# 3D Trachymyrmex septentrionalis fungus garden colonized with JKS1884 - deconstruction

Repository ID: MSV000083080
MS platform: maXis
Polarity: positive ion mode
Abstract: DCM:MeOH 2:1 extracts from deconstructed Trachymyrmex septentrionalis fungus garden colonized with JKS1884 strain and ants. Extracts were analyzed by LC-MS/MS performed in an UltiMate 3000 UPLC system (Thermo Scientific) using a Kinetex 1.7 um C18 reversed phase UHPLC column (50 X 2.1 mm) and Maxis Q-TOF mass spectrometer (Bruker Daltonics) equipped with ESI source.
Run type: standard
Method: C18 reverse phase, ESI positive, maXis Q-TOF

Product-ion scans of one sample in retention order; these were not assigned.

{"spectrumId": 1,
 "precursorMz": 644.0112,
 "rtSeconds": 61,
 "m_z": [644.0132,602.0253,519.9980,307.9909,584.7066,637.9832,622.0145,538.0090,582.0084,474.0083],
 "h": [100,32,7,6,6,6,6,5,5,5]}

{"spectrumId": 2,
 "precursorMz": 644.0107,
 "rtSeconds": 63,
 "m_z": [602.0213,644.0114,603.0291,581.9996,540.0219,393.9680,641.0024,542.0066,517.9927,538.0226],
 "h": [100,80,14,14,11,10,9,9,8,8]}

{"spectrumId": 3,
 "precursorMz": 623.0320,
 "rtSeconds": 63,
 "m_z": [623.0320,540.0061,477.9893,558.0173,475.9929,393.9706,455.9874,413.9764,415.9722,541.0087],
 "h": [100,97,35,33,21,19,16,14,12,12]}

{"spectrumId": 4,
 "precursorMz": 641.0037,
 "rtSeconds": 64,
 "m_z": [602.0227,603.0327,455.9946,518.0298,637.9758,582.0247,320.9680,465.2030,540.0026,517.9440],
 "h": [100,24,16,10,8,7,6,6,6,5]}

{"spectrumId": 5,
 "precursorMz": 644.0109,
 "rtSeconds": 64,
 "m_z": [644.0120,602.0251,603.0239,582.0259,562.0000,393.9646,538.0188,639.9522,204.9774,619.9556],
 "h": [100,65,20,17,9,8,8,6,6,6]}

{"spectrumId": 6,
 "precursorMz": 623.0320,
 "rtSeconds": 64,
 "m_z": [623.0323,540.0056,477.9892,558.0178,475.9930,393.9694,455.9879,415.9713,413.9759,541.0090],
 "h": [100,93,36,34,20,19,17,13,12,10]}

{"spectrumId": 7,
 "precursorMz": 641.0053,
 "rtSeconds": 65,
 "m_z": [602.0222,641.0011,603.0247,582.0269,540.0017,538.0279,581.9941,455.9990,518.0011,477.9950],
 "h": [100,23,19,11,8,6,5,5,5,4]}

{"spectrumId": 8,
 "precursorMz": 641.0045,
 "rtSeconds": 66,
 "m_z": [602.0194,603.0331,582.0137,540.0043,518.0020,641.0131,561.8995,622.0539,601.9259,393.9739],
 "h": [100,15,12,6,5,5,4,4,4,3]}

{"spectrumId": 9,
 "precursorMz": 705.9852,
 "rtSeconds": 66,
 "m_z": [644.0170,705.9780,602.0178,685.9644,622.0304,644.9984,582.0165,645.0328,677.9765,540.0098],
 "h": [100,72,51,15,14,12,11,11,7,7]}

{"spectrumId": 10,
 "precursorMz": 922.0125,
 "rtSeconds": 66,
 "m_z": [922.0081,301.1409,622.0443,301.1774,315.0632,644.0067,540.8782,646.0526,884.6453,556.7422],
 "h": [100,11,11,6,6,6,5,5,5,5]}

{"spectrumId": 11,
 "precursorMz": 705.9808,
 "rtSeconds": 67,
 "m_z": [644.0170,705.9828,602.0211,685.9927,622.0300,603.0297,645.0078,582.0146,637.9701,538.0195],
 "h": [100,65,44,16,13,11,11,7,7,7]}

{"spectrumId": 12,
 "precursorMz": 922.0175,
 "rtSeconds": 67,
 "m_z": [922.0082,622.0401,301.1414,498.5953,374.9798,590.8035,190.0475,644.0172,886.7853,728.5739],
 "h": [100,14,10,6,6,6,6,5,5,5]}

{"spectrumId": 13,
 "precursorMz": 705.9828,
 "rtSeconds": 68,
 "m_z": [644.0109,705.9855,602.0173,645.0101,622.0295,685.9871,603.0220,604.0344,247.1367,337.2098],
 "h": [100,78,35,29,14,12,11,8,7,7]}

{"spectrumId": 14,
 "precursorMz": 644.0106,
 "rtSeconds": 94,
 "m_z": [602.0244,644.0143,637.9884,582.0161,455.9880,639.9781,393.9736,518.0056,603.0340,562.0266],
 "h": [100,100,11,11,10,10,10,9,7,7]}

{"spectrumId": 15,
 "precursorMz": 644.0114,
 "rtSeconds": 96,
 "m_z": [644.0142,602.0244,603.0193,582.0149,517.9877,562.0157,455.9809,123.9985,539.9905,393.9859],
 "h": [100,59,16,13,10,10,9,9,9,6]}

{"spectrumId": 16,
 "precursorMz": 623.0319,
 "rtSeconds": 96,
 "m_z": [623.0322,540.0055,477.9890,558.0171,393.9691,475.9929,455.9874,413.9774,415.9723,541.0073],
 "h": [100,90,35,32,19,19,17,13,13,12]}

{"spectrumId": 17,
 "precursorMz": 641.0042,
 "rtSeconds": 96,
 "m_z": [602.0211,603.0295,518.0124,540.0043,582.0217,472.9621,331.9413,622.0160,375.9102,477.1201],
 "h": [100,14,6,5,4,4,3,3,2,2]}

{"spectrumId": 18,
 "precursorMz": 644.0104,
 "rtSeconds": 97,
 "m_z": [644.0117,602.0236,603.0070,539.9997,639.9848,582.0285,641.0049,374.9724,371.9611,395.9813],
 "h": [100,70,10,8,8,7,6,6,6,6]}

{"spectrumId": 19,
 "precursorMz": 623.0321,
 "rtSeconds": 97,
 "m_z": [540.0051,623.0315,477.9890,558.0163,393.9693,475.9930,455.9861,413.9763,415.9717,541.0087],
 "h": [100,98,35,32,21,21,17,13,13,11]}

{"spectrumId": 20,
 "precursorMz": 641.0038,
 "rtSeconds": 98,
 "m_z": [602.0217,641.0049,603.0242,517.9945,582.0459,540.0195,637.9569,602.0992,337.2126,617.9684],
 "h": [100,18,11,7,5,5,4,3,3,3]}

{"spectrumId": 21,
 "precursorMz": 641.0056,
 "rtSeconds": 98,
 "m_z": [602.0222,641.0038,603.0220,582.0377,517.9825,455.9835,583.0349,581.9975,541.0044,540.0123],
 "h": [100,17,12,10,6,6,6,5,5,5]}

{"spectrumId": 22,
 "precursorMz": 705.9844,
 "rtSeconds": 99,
 "m_z": [644.0140,602.0252,705.9813,645.0039,582.0212,622.0171,603.0283,685.9740,281.0845,637.9667],
 "h": [100,94,65,22,16,14,11,10,6,6]}

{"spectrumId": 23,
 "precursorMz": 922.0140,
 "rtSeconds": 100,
 "m_z": [922.0167,301.1395,644.0033,190.0585,462.0045,437.0708,623.0400,133.9893,270.1088,305.1678],
 "h": [100,11,7,6,6,5,5,5,5,4]}

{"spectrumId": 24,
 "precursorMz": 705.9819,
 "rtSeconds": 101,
 "m_z": [644.0098,705.9777,602.0256,685.9754,622.0258,645.0140,582.0106,518.0228,603.0220,219.0152],
 "h": [100,61,43,18,10,10,9,7,7,6]}

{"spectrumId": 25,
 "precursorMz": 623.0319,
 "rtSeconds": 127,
 "m_z": [540.0056,623.0313,477.9886,558.0167,475.9927,393.9695,455.9867,413.9763,415.9718,541.0080],
 "h": [100,93,42,37,25,23,20,16,16,13]}

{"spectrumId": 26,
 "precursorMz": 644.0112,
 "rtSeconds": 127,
 "m_z": [602.0239,644.0069,637.9773,603.0145,540.0054,639.9548,582.0179,562.0199,641.0085,538.0011],
 "h": [100,85,14,13,12,9,9,9,9,8]}

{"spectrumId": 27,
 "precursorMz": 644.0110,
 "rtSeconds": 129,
 "m_z": [644.0133,602.0220,582.0200,604.0287,603.0167,518.0009,639.9744,520.0042,540.0113,562.0316],
 "h": [100,97,29,16,13,13,11,10,10,9]}

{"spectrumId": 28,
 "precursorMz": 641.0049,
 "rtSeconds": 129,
 "m_z": [602.0233,640.9966,603.0217,517.9982,540.0137,601.9524,622.0266,604.0253,455.9872,341.2161],
 "h": [100,13,9,6,5,4,4,4,3,3]}

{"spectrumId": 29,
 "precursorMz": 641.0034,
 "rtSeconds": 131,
 "m_z": [602.0226,641.0004,603.0352,582.0090,539.9957,601.9687,604.0338,519.9946,622.0300,265.9727],
 "h": [100,16,16,8,6,6,4,4,4,3]}

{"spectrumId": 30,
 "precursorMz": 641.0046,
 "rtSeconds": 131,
 "m_z": [602.0242,603.0308,641.0073,582.0141,540.0039,517.9996,601.9630,562.0062,331.9572,478.0029],
 "h": [100,23,15,12,7,6,6,5,5,3]}

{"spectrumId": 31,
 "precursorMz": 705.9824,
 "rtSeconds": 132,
 "m_z": [644.0119,705.9788,602.0220,645.0159,622.0237,582.0151,659.9571,540.0200,601.9026,424.8603],
 "h": [100,70,40,23,21,15,9,8,8,7]}

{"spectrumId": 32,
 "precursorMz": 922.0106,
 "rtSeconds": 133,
 "m_z": [922.0062,301.1363,644.0223,300.0804,210.0464,305.2440,622.0372,552.7542,418.8381,157.9919],
 "h": [100,13,10,7,6,6,5,4,4,4]}

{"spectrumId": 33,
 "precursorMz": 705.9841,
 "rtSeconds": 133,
 "m_z": [644.0103,705.9804,602.0109,622.0256,645.0015,677.9708,582.0181,528.4501,337.0020,603.0345],
 "h": [100,65,39,28,14,11,9,7,7,7]}

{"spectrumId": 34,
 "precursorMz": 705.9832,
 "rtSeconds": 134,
 "m_z": [644.0110,602.0192,705.9905,645.0170,685.9822,646.0245,657.9907,582.0326,665.9728,403.9836],
 "h": [100,46,42,23,9,8,8,8,7,6]}

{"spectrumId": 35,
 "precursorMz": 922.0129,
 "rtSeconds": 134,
 "m_z": [922.0054,789.9681,301.2074,305.1753,129.0506,796.7801,250.1072,297.1313,643.9967,303.0221],
 "h": [100,9,9,8,5,5,5,5,5,5]}

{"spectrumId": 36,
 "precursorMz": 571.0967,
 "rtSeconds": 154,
 "m_z": [301.0728,302.0752,293.0136,303.0698,226.0252,279.0904,294.0144],
 "h": [100,17,15,5,4,2,2]}

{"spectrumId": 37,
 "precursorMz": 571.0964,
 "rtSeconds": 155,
 "m_z": [301.0728,302.0761,293.0141,303.0701,226.0255,146.0683],
 "h": [100,19,18,6,6,2]}

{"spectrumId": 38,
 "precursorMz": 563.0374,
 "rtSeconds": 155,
 "m_z": [293.0131,363.0095,294.0164,156.0123,295.0094,279.0916,311.0219,344.9992,271.0301,364.0088],
 "h": [100,19,14,10,9,8,7,7,6,6]}

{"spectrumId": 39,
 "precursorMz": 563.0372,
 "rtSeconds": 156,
 "m_z": [293.0133,156.0117,363.0089,294.0134,271.0321,295.0092,344.9995,311.0238,290.0120],
 "h": [100,14,12,11,7,7,5,5,3]}

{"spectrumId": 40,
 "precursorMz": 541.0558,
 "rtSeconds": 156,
 "m_z": [156.0117,271.0310,108.0452,157.0156,273.0295,272.0349,158.0079,116.0285],
 "h": [100,47,13,8,6,6,5,4]}

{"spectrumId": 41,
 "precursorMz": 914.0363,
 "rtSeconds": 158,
 "m_z": [293.0128,294.0141,295.0105,644.0115,622.0323,745.9786,623.0219,492.8132,334.0328,663.3981],
 "h": [100,13,11,9,5,4,4,3,3,3]}

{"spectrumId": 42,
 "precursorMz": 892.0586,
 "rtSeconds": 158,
 "m_z": [622.0283,271.0305,156.0117,623.0294,157.0197,479.1055,275.1485,624.0378,250.0219,558.0420],
 "h": [100,51,39,14,3,3,3,3,3,3]}

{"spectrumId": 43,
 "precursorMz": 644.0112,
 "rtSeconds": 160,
 "m_z": [602.0249,644.0130,518.0057,603.0245,582.0209,540.0099,562.0198,637.9755,561.9930,248.9794],
 "h": [100,81,28,23,19,12,12,11,10,9]}

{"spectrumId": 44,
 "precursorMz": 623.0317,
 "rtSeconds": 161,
 "m_z": [540.0056,623.0319,477.9886,558.0165,475.9934,393.9697,455.9862,415.9721,413.9762,541.0073],
 "h": [100,94,39,35,23,22,21,16,14,12]}

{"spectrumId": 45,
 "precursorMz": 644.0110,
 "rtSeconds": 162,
 "m_z": [602.0204,644.0147,603.0227,582.0007,521.9987,639.9726,371.9536,540.0162,519.9960,599.9903],
 "h": [100,61,16,13,9,8,8,7,6,6]}

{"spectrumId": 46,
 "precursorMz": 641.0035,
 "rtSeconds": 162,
 "m_z": [602.0237,603.0287,582.0217,641.0020,540.0004,622.0400,604.0259,106.0282,518.0087,318.9896],
 "h": [100,15,8,7,6,5,4,3,3,3]}

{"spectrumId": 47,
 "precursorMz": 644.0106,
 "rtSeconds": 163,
 "m_z": [644.0092,602.0207,603.0344,640.9866,639.9687,582.0212,539.9977,518.0197,266.9277,617.9695],
 "h": [100,97,40,13,13,11,11,10,10,10]}

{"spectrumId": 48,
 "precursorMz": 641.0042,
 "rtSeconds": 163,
 "m_z": [602.0240,603.0298,641.0105,518.0051,582.0187,455.9902,393.9592,604.0255,540.0054,622.0198],
 "h": [100,15,9,7,6,5,4,3,3,3]}

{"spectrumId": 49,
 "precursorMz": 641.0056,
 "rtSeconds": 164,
 "m_z": [602.0245,640.9973,603.0229,540.0090,582.0087,541.0142,601.9282,455.9931,605.0272,622.0483],
 "h": [100,18,14,8,8,5,5,4,4,3]}

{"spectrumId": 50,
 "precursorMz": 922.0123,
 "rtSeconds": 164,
 "m_z": [922.0206,301.1350,644.0084,301.0727,302.0738,303.1890,339.2325,453.1742,622.0566,604.9797],
 "h": [100,14,11,8,7,7,6,5,5,5]}

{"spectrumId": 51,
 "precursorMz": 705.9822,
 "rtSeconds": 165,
 "m_z": [644.0106,602.0177,705.9887,645.0259,582.0181,622.0206,517.9871,599.3267,603.0303,518.0131],
 "h": [100,39,37,16,12,10,9,8,8,8]}

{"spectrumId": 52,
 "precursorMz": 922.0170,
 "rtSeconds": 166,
 "m_z": [922.0214,301.0733,301.1446,481.9562,302.1118,622.0561,644.0087,248.1368,677.9908,534.1067],
 "h": [100,10,7,6,6,6,6,5,5,5]}

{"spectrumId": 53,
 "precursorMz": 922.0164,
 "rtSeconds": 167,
 "m_z": [922.0189,301.0762,622.0309,301.1386,644.0027,427.2458,340.8401,129.0492,219.0662,244.9941],
 "h": [100,11,10,8,7,6,5,4,4,4]}

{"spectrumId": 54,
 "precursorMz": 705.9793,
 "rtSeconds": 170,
 "m_z": [644.0114,602.0215,705.9876,645.0178,622.0380,601.9774,685.9826,541.5593,518.0101,471.0570],
 "h": [100,38,33,18,15,10,8,6,6,6]}

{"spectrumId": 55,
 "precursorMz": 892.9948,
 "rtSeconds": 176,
 "m_z": [624.9927,626.9890,376.9985,285.0196,358.9866,287.0180,378.9974,628.9917,156.0114,328.9866],
 "h": [100,80,80,54,30,27,23,22,21,20]}

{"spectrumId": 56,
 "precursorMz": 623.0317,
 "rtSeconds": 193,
 "m_z": [540.0059,623.0313,477.9882,558.0166,475.9940,393.9696,455.9872,413.9751,415.9705,541.0095],
 "h": [100,96,40,36,22,21,19,14,14,13]}

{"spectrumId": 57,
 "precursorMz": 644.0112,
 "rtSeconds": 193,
 "m_z": [602.0234,644.0105,603.0212,455.9893,582.0045,562.0144,582.0405,393.9680,642.0071,292.9826],
 "h": [100,58,25,14,12,10,10,9,8,5]}

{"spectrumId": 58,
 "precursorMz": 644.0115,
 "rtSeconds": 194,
 "m_z": [602.0267,644.0152,603.0201,540.0002,582.0108,622.0287,393.9640,639.9648,518.0109,455.9848],
 "h": [100,94,31,17,13,10,10,10,10,9]}

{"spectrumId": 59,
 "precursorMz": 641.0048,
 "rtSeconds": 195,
 "m_z": [602.0226,603.0239,539.9979,622.0333,582.0172,604.0333,631.0189,518.0103,637.9761,601.8972],
 "h": [100,13,8,5,4,4,4,3,3,3]}

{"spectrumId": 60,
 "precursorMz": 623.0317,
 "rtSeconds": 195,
 "m_z": [540.0058,623.0317,477.9886,558.0162,475.9926,393.9703,455.9877,415.9718,413.9761,331.9536],
 "h": [100,97,38,32,23,22,18,15,14,13]}

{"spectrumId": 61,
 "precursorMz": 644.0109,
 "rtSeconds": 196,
 "m_z": [602.0245,644.0156,582.0123,603.0272,562.0062,640.9878,455.9954,517.9951,457.9789,637.9865],
 "h": [100,87,16,13,10,10,9,8,8,7]}

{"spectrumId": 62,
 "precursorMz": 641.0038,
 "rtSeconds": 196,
 "m_z": [602.0249,603.0237,641.0024,518.0036,582.0129,540.0052,542.0112,455.9866,604.0392,499.9947],
 "h": [100,20,9,8,7,6,5,5,5,3]}

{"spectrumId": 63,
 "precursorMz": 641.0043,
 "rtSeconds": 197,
 "m_z": [602.0223,603.0233,641.0065,455.9830,539.9959,582.0155,517.9995,562.0081,541.9949,622.0450],
 "h": [100,21,12,9,9,6,6,4,3,3]}

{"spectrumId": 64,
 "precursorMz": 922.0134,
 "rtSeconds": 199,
 "m_z": [922.0085,301.1358,226.0438,644.0015,740.9640,430.9947,622.0194,507.9040,648.9530,664.8243],
 "h": [100,11,6,6,6,5,5,5,4,4]}

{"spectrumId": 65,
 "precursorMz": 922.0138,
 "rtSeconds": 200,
 "m_z": [922.0095,301.1373,256.8730,645.0176,565.5004,683.9728,277.1143,622.0238,624.0066,198.1174],
 "h": [100,9,5,5,5,5,5,5,5,5]}

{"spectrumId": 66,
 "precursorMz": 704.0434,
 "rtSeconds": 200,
 "m_z": [644.0137,602.0270,645.0143,685.9915,599.4246,339.0020,473.1193,398.0138,553.9655,451.2035],
 "h": [100,23,18,10,8,8,6,6,5,5]}

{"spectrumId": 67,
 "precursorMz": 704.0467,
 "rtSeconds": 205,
 "m_z": [644.0131,602.0229,582.0202,622.0377,645.0156,337.2127,175.9956,522.0121,206.0406,300.0666],
 "h": [100,29,16,15,10,8,7,7,7,7]}

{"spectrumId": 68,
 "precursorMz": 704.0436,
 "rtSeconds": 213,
 "m_z": [644.0089,602.0311,622.0308,645.0497,645.0087,335.1742,187.1226,406.0322,620.3682,375.0851],
 "h": [100,23,9,9,7,6,5,5,5,5]}

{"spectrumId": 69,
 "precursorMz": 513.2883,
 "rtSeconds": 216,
 "m_z": [245.1127,342.1841,455.2668,195.1158,217.1298,171.1462,472.2934,456.2645,199.1434,246.1165],
 "h": [100,31,25,21,21,20,19,17,16,14]}

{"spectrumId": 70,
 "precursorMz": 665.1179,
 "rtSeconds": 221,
 "m_z": [355.0432,385.0466,356.0482,357.0415,333.0605,645.1102,373.0573,386.0590,622.0156,375.0933],
 "h": [100,17,14,10,7,5,5,4,3,3]}

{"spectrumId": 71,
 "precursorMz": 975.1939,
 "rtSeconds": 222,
 "m_z": [355.0444,333.0638,356.0518,334.0675,357.0382,311.0839,385.0530,387.0536,233.0120,241.1052],
 "h": [100,50,23,20,8,8,7,6,5,5]}

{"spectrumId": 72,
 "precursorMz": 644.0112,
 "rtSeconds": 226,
 "m_z": [602.0231,644.0054,603.0307,582.0142,583.0164,540.0006,311.9411,366.0920,393.9699,562.0202],
 "h": [100,63,20,19,18,17,9,8,7,7]}

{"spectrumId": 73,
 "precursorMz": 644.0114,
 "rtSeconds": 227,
 "m_z": [602.0202,644.0086,603.0247,517.9992,582.0206,393.9761,455.9879,541.9974,538.0103,311.9354],
 "h": [100,75,16,10,9,7,7,7,6,6]}

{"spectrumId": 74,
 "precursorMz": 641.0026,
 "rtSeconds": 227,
 "m_z": [602.0202,641.0050,603.0201,582.0237,604.0296,456.0008,499.9897,540.0105,541.9985,351.9580],
 "h": [100,25,11,6,5,4,4,4,4,3]}

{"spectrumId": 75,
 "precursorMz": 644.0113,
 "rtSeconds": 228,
 "m_z": [602.0203,644.0090,582.0152,603.0319,562.0037,540.0019,455.9855,637.9892,518.0036,639.9813],
 "h": [100,64,31,17,13,9,9,9,7,7]}

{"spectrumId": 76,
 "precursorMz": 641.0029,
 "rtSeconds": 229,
 "m_z": [602.0203,603.0319,641.0068,582.0225,540.0128,604.0364,518.0042,622.0347,495.9949,373.9912],
 "h": [100,18,13,10,9,5,4,4,4,3]}

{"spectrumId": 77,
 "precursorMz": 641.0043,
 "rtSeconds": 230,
 "m_z": [602.0220,641.0082,603.0270,582.0195,540.0023,518.0020,604.0204,601.9631,267.1240,622.0242],
 "h": [100,21,19,11,8,6,5,5,4,4]}

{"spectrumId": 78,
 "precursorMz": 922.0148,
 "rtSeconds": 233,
 "m_z": [922.0085,301.1332,194.9841,432.9404,247.0599,232.9242,790.0212,217.0923,277.1398,304.2253],
 "h": [100,13,7,7,5,5,5,5,5,5]}

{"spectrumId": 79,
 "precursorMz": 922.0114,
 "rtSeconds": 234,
 "m_z": [922.0130,644.0090,305.1796,257.1248,301.1370,399.1963,602.0421,299.1596,279.0802,622.0096],
 "h": [100,11,10,9,8,7,7,7,7,7]}

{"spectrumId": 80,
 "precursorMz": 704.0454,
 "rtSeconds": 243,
 "m_z": [644.0071,602.0265,685.9646,447.0222,657.9756,306.9062,293.0241,536.9531,641.5102,341.1560],
 "h": [100,26,8,7,7,7,6,6,6,6]}

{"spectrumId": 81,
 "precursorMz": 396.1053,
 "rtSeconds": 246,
 "m_z": [204.0317,220.0298,206.0330,205.0335,222.0297,331.2168,221.0325,191.9711,337.2073,267.9933],
 "h": [100,59,20,11,9,7,7,7,7,6]}

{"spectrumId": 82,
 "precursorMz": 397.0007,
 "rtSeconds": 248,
 "m_z": [204.0318,220.0255,337.2068,206.0215,267.9948,269.9957,151.9809,205.0359,393.9664,125.9902],
 "h": [100,58,21,15,11,9,8,8,8,7]}

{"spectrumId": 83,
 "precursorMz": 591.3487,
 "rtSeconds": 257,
 "m_z": [278.1897,233.1326,279.1932,234.1362,117.0708,191.0866],
 "h": [100,20,20,3,3,3]}

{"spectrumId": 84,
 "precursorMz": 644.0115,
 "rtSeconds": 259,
 "m_z": [602.0237,644.0086,582.0096,518.0132,278.1916,562.0229,603.0275,455.9797,617.9647,279.1965],
 "h": [100,50,16,16,14,13,13,11,11,8]}

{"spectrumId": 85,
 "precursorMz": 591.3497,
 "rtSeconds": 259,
 "m_z": [278.1902,233.1342,279.1918,280.1916,234.1329,191.0874,218.1058,117.0715,205.0991],
 "h": [100,21,21,5,5,4,4,3,2]}

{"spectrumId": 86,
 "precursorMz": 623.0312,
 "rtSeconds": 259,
 "m_z": [540.0063,623.0308,477.9902,558.0172,393.9711,475.9942,455.9877,415.9722,413.9785,331.9545],
 "h": [100,93,38,34,23,22,20,14,14,12]}

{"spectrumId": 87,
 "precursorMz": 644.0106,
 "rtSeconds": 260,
 "m_z": [602.0262,644.0121,582.0133,603.0184,518.0010,542.0005,601.9542,393.9744,413.9817,278.1900],
 "h": [100,79,26,14,12,11,10,10,9,9]}

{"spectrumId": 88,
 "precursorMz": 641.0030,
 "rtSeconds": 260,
 "m_z": [602.0241,540.0096,603.0215,537.9992,197.0362,350.1025,637.9719,622.0225,541.0500,456.0069],
 "h": [100,11,9,8,6,6,5,5,5,4]}

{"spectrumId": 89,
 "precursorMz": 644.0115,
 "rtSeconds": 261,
 "m_z": [602.0213,644.0088,637.9832,518.0113,641.0028,542.0030,521.9797,603.0259,562.0184,455.9883],
 "h": [100,66,12,11,11,10,9,8,8,6]}

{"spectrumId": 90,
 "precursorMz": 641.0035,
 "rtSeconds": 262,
 "m_z": [602.0223,603.0272,640.9962,540.0060,582.0130,583.0206,517.9945,350.0931,330.0071,603.9687],
 "h": [100,13,13,7,5,4,4,3,3,3]}

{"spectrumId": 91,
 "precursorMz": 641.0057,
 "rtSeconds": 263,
 "m_z": [602.0174,603.0241,562.0033,604.0280,328.0045,136.9970,247.0734,455.9854,196.8896,612.9636],
 "h": [100,15,7,6,5,4,4,4,4,4]}

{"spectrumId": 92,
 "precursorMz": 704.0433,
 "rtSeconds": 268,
 "m_z": [644.0065,602.0178,645.0021,685.9794,256.9875,364.9583,582.0175,215.0649,622.0185,370.1001],
 "h": [100,23,22,9,7,7,6,6,6,6]}

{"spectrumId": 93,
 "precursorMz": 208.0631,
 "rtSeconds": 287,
 "m_z": [184.1134,149.0594,113.1105,186.1197,137.1115,196.1042,190.1667],
 "h": [100,51,30,22,21,21,20]}

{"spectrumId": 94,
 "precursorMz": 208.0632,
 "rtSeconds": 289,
 "m_z": [184.1097,178.1767,168.0628,175.1083,149.0958,125.0925,192.0825,187.0593,148.0863,199.0605],
 "h": [100,54,53,52,49,48,48,48,47,43]}

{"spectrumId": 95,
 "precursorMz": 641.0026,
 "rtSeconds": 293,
 "m_z": [602.0219,603.0331,452.0157,460.9746,316.0307,366.0245,288.9521,215.1082,284.8836,305.1488],
 "h": [100,10,7,6,6,5,5,5,5,5]}

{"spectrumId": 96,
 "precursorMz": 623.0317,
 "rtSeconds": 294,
 "m_z": [623.0312,540.0053,477.9886,558.0156,475.9923,393.9702,455.9865,415.9716,413.9754,541.0065],
 "h": [100,99,40,36,22,22,20,15,14,13]}

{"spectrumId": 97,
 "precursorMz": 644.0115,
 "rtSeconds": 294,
 "m_z": [602.0218,644.0117,582.0116,393.9740,603.0225,455.9873,477.9862,537.9993,640.9965,518.0051],
 "h": [100,95,29,17,13,12,11,10,9,8]}

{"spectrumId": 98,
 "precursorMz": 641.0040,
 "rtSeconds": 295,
 "m_z": [602.0262,603.0235,641.0062,582.0127,393.9684,518.0076,455.9764,637.9797,540.0048,562.0140],
 "h": [100,24,15,12,8,7,6,6,5,5]}

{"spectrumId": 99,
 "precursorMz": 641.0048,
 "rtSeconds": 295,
 "m_z": [602.0164,603.0253,540.0112,641.0042,622.0204,538.0095,349.0152,601.9221,558.8849,582.0088],
 "h": [100,24,12,10,6,6,5,5,5,5]}

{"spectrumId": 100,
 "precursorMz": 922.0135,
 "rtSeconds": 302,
 "m_z": [922.0117,301.1424,644.0211,311.1318,281.0175,677.8936,318.9600,360.8623,301.0570,778.0301],
 "h": [100,18,10,7,6,6,6,6,5,5]}
